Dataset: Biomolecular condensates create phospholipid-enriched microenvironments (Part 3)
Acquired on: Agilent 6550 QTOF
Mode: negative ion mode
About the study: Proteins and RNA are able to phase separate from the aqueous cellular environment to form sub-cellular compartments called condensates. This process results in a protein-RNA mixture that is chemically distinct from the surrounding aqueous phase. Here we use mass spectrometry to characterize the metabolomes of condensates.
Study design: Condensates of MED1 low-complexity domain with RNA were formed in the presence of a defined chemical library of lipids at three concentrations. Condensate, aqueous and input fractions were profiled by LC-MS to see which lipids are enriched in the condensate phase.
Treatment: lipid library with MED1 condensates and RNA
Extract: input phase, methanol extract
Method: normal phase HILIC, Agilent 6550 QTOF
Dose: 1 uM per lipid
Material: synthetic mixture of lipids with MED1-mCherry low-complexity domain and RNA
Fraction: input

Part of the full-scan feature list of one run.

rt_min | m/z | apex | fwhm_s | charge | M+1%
11.84 | 919.228 | 2.9e4 | 93 | - | -
11.87 | 352.052 | 2.4e4 | 8 | - | -
12.18 | 261.073 | 2.5e4 | 19 | - | -
12.20 | 174.952 | 2.6e4 | 33 | - | -
12.32 | 392.010 | 2.7e4 | 74 | - | -
12.45 | 370.062 | 2.7e4 | 40 | - | -
12.76 | 310.174 | 2.6e4 | 11 | - | -
12.89 | 352.052 | 2.9e4 | 115 | - | -
12.99 | 310.174 | 2.5e4 | 12 | - | -
13.09 | 370.062 | 2.8e4 | 10 | - | -
13.11 | 193.087 | 3.1e4 | 171 | - | -
13.13 | 261.073 | 2.8e4 | 118 | - | -
13.43 | 108.996 | 2.9e4 | 5 | - | -
13.46 | 370.062 | 2.6e4 | 18 | - | -
13.54 | 310.174 | 2.6e4 | 31 | - | -
13.79 | 336.898 | 2.9e4 | 27 | - | -
13.99 | 117.019 | 3.0e4 | 49 | - | -
14.45 | 352.052 | 2.7e4 | 24 | - | -
14.47 | 261.073 | 2.8e4 | 34 | - | -
14.83 | 352.052 | 2.4e4 | 16 | - | -
15.10 | 340.001 | 3.7e4 | 272 | - | -
15.21 | 261.073 | 2.5e4 | 13 | - | -
15.24 | 96.961 | 2.4e4 | 5 | - | -
15.39 | 207.139 | 2.9e4 | 45 | - | -
15.56 | 607.132 | 3.1e4 | 87 | - | -
15.59 | 487.050 | 2.8e4 | 118 | - | -
16.05 | 288.950 | 3.8e4 | 235 | - | -
16.24 | 207.139 | 2.7e4 | 20 | - | -
16.39 | 316.044 | 3.5e4 | 193 | - | -
16.42 | 484.879 | 2.8e4 | 39 | - | -
16.82 | 272.937 | 3.0e4 | 66 | - | -
16.93 | 261.073 | 2.6e4 | 28 | - | -
17.06 | 123.044 | 2.9e4 | 35 | - | -
17.15 | 215.067 | 2.0e4 | 17 | - | -
17.31 | 737.047 | 9.3e3 | 34 | - | -
17.33 | 340.001 | 2.3e4 | 22 | - | -
17.33 | 364.929 | 9.9e3 | 29 | - | -
17.33 | 257.139 | 9.3e3 | 22 | - | -
17.34 | 405.159 | 3.3e4 | 25 | - | -
17.34 | 227.092 | 1.1e4 | 17 | - | -
17.34 | 418.032 | 7.9e3 | 21 | - | -
17.36 | 170.083 | 1.6e4 | 17 | - | -
17.36 | 277.146 | 7.0e3 | 9 | - | -
17.38 | 127.076 | 2.8e4 | 23 | - | -
17.38 | 311.176 | 1.2e4 | 26 | - | -
17.38 | 231.175 | 8.8e3 | 16 | - | -
17.38 | 468.014 | 8.4e3 | 14 | - | -
17.38 | 417.071 | 6.3e3 | 15 | - | -
17.39 | 453.998 | 1.9e4 | 18 | 1 | 28
17.39 | 339.182 | 7.4e3 | 25 | - | -
17.39 | 326.992 | 6.2e3 | 8 | - | -
17.39 | 279.159 | 5.4e3 | 24 | - | -
17.41 | 186.085 | 8.0e3 | 22 | - | -
17.41 | 327.181 | 6.9e3 | 18 | - | -
17.41 | 295.182 | 6.8e3 | 15 | - | -
17.41 | 283.117 | 5.4e3 | 11 | - | -
17.43 | 292.892 | 3.5e4 | 35 | - | -
17.43 | 461.964 | 2.6e4 | 38 | - | -
17.43 | 168.989 | 1.4e4 | 19 | - | -
17.43 | 325.168 | 1.3e4 | 19 | - | -
17.43 | 129.020 | 7.4e3 | 20 | - | -
17.43 | 130.994 | 6.9e3 | 36 | - | -
17.43 | 278.184 | 6.1e3 | 27 | - | -
17.43 | 325.196 | 5.8e3 | 11 | - | -
17.43 | 154.063 | 5.5e3 | 8 | - | -
17.43 | 209.154 | 5.2e3 | 12 | - | -
17.43 | 396.869 | 5.1e3 | 7 | - | -
17.44 | 467.141 | 2.9e4 | 14 | 1 | 28
17.44 | 210.932 | 2.3e4 | 14 | - | -
17.44 | 130.945 | 1.3e4 | 39 | - | -
17.44 | 156.946 | 7.0e3 | 36 | - | -
17.44 | 209.934 | 5.8e3 | 11 | - | -
17.44 | 269.101 | 5.6e3 | 7 | - | -
17.44 | 379.252 | 5.5e3 | 10 | - | -
17.44 | 224.948 | 5.1e3 | 7 | - | -
17.44 | 157.088 | 5.0e3 | 18 | - | -
17.44 | 249.185 | 4.8e3 | 7 | - | -
17.44 | 511.167 | 4.0e3 | 6 | - | -
17.46 | 310.902 | 2.9e4 | 30 | - | -
17.46 | 283.264 | 2.8e4 | 154 | 1 | 24
17.46 | 497.151 | 2.6e4 | 18 | 1 | 33
17.46 | 276.968 | 2.6e4 | 17 | 1 | 16
17.46 | 359.046 | 2.1e4 | 19 | - | -
17.46 | 73.029 | 1.4e4 | 21 | - | -
17.46 | 156.029 | 1.1e4 | 47 | - | -
17.46 | 481.155 | 9.8e3 | 18 | - | -
17.46 | 295.155 | 8.4e3 | 41 | - | -
17.46 | 159.066 | 7.7e3 | 24 | - | -
17.46 | 227.040 | 6.6e3 | 31 | - | -
17.46 | 426.000 | 6.6e3 | 14 | - | -
17.46 | 238.979 | 4.2e3 | 7 | - | -
17.46 | 189.972 | 4.1e3 | 6 | - | -
17.46 | 350.065 | 3.9e3 | 8 | - | -
17.48 | 294.890 | 7.2e3 | 18 | - | -
17.48 | 256.236 | 7.1e3 | 39 | - | -
17.48 | 297.170 | 6.6e3 | 23 | - | -
17.48 | 306.961 | 6.0e3 | 21 | - | -
17.48 | 255.196 | 5.1e3 | 7 | - | -
17.48 | 272.885 | 4.6e3 | 6 | - | -
17.48 | 253.106 | 4.2e3 | 9 | - | -
17.48 | 211.973 | 4.1e3 | 12 | - | -
17.48 | 235.133 | 4.0e3 | 6 | - | -
17.48 | 213.149 | 3.9e3 | 9 | - | -
17.48 | 115.003 | 3.5e3 | 6 | - | -
17.48 | 138.020 | 3.5e3 | 6 | - | -
17.49 | 235.954 | 2.3e4 | 15 | - | -
17.49 | 286.912 | 1.9e4 | 15 | - | -
17.49 | 561.112 | 1.2e4 | 14 | 1 | 35
17.49 | 293.891 | 8.2e3 | 20 | - | -
17.49 | 315.929 | 5.5e3 | 16 | - | -
17.49 | 575.128 | 4.6e3 | 6 | - | -
17.49 | 352.858 | 4.2e3 | 11 | - | -
17.49 | 543.102 | 3.8e3 | 7 | - | -
17.51 | 370.868 | 1.3e4 | 25 | 1 | 32
17.51 | 354.945 | 1.0e4 | 17 | - | -
17.51 | 288.909 | 9.7e3 | 14 | - | -
17.51 | 100.934 | 8.0e3 | 30 | - | -
17.51 | 312.900 | 6.9e3 | 11 | - | -
17.51 | 72.993 | 6.3e3 | 16 | - | -
17.51 | 358.994 | 5.9e3 | 18 | - | -
17.51 | 545.117 | 5.2e3 | 11 | - | -
17.51 | 183.003 | 4.4e3 | 13 | - | -
17.51 | 340.926 | 4.0e3 | 7 | - | -
17.51 | 230.989 | 3.8e3 | 7 | - | -
17.53 | 313.931 | 2.5e4 | 15 | - | -
17.53 | 543.967 | 1.1e4 | 39 | - | -
17.53 | 252.096 | 4.9e3 | 11 | - | -
17.53 | 373.062 | 4.6e3 | 14 | - | -
17.53 | 430.835 | 4.6e3 | 9 | - | -
17.53 | 199.009 | 4.2e3 | 7 | - | -
17.54 | 286.951 | 1.1e4 | 37 | - | -
17.54 | 368.963 | 7.5e3 | 13 | - | -
17.54 | 391.908 | 6.0e3 | 11 | - | -
17.54 | 437.022 | 5.8e3 | 11 | - | -
17.54 | 423.001 | 4.8e3 | 8 | - | -
17.54 | 105.017 | 4.4e3 | 14 | - | -
17.56 | 269.248 | 1.1e4 | 110 | - | -
17.56 | 247.941 | 7.7e3 | 34 | - | -
17.56 | 625.971 | 5.1e3 | 17 | - | -
17.56 | 247.997 | 4.7e3 | 11 | - | -
17.56 | 414.885 | 4.3e3 | 12 | - | -
17.56 | 306.908 | 4.3e3 | 6 | - | -
17.56 | 225.080 | 3.7e3 | 11 | - | -
17.58 | 143.072 | 6.7e3 | 26 | - | -
17.58 | 415.109 | 6.3e3 | 17 | - | -
17.58 | 185.155 | 5.3e3 | 20 | - | -
17.58 | 346.034 | 4.3e3 | 5 | - | -
17.59 | 120.976 | 6.9e3 | 48 | - | -
17.59 | 249.973 | 6.0e3 | 19 | - | -
17.59 | 337.050 | 4.8e3 | 11 | - | -
17.59 | 234.980 | 4.7e3 | 8 | - | -
17.61 | 110.994 | 1.5e4 | 109 | - | -
17.61 | 351.221 | 6.5e3 | 26 | - | -
17.61 | 197.081 | 6.0e3 | 24 | - | -
17.61 | 211.097 | 5.0e3 | 15 | - | -
17.63 | 327.946 | 6.5e3 | 13 | - | -
17.63 | 182.986 | 6.0e3 | 12 | - | -
17.64 | 326.993 | 6.0e3 | 9 | - | -
17.71 | 395.244 | 5.5e3 | 18 | - | -
17.77 | 265.180 | 7.3e3 | 41 | - | -
17.79 | 167.071 | 5.7e3 | 26 | - | -
17.81 | 132.924 | 7.6e3 | 37 | - | -
17.82 | 120.960 | 6.7e3 | 41 | - | -
17.82 | 140.206 | 5.2e3 | 11 | - | -
17.84 | 182.981 | 7.0e3 | 11 | - | -
17.89 | 219.103 | 8.1e3 | 99 | - | -
17.92 | 83.011 | 9.0e3 | 99 | - | -
17.92 | 113.993 | 8.8e3 | 98 | - | -
17.92 | 279.195 | 6.4e3 | 16 | - | -
17.94 | 390.036 | 1.8e4 | 100 | - | -
17.94 | 265.109 | 1.2e4 | 97 | - | -
17.94 | 215.005 | 6.7e3 | 42 | - | -
17.97 | 168.989 | 1.3e4 | 11 | - | -
17.99 | 211.134 | 1.7e4 | 117 | - | -
17.99 | 655.420 | 1.0e4 | 97 | - | -
18.02 | 258.989 | 1.0e4 | 99 | - | -
18.02 | 315.066 | 8.6e3 | 23 | - | -
18.04 | 137.027 | 7.3e3 | 101 | - | -
18.04 | 375.178 | 6.6e3 | 42 | - | -
18.06 | 181.009 | 2.2e4 | 81 | - | -
18.06 | 440.034 | 7.2e3 | 86 | - | -
18.06 | 513.068 | 7.2e3 | 49 | - | -
18.07 | 551.031 | 1.4e4 | 48 | - | -
18.07 | 470.032 | 7.0e3 | 29 | - | -
18.07 | 359.034 | 6.3e3 | 11 | - | -
18.09 | 388.030 | 1.6e4 | 53 | - | -
18.09 | 358.031 | 1.1e4 | 105 | - | -
18.09 | 522.951 | 8.2e3 | 55 | - | -
18.09 | 504.997 | 8.0e3 | 59 | - | -
18.09 | 194.090 | 7.3e3 | 16 | - | -
18.12 | 127.001 | 2.5e4 | 97 | - | -
18.12 | 213.186 | 8.1e3 | 104 | - | -
18.12 | 427.017 | 7.7e3 | 35 | - | -
18.14 | 469.029 | 3.9e4 | 50 | - | -
18.14 | 240.133 | 1.0e4 | 98 | - | -
18.14 | 277.028 | 9.0e3 | 83 | - | -
18.14 | 311.175 | 6.5e3 | 15 | - | -
18.16 | 521.035 | 2.1e4 | 64 | - | -
18.16 | 183.064 | 1.0e4 | 100 | - | -
18.16 | 268.978 | 8.9e3 | 91 | - | -
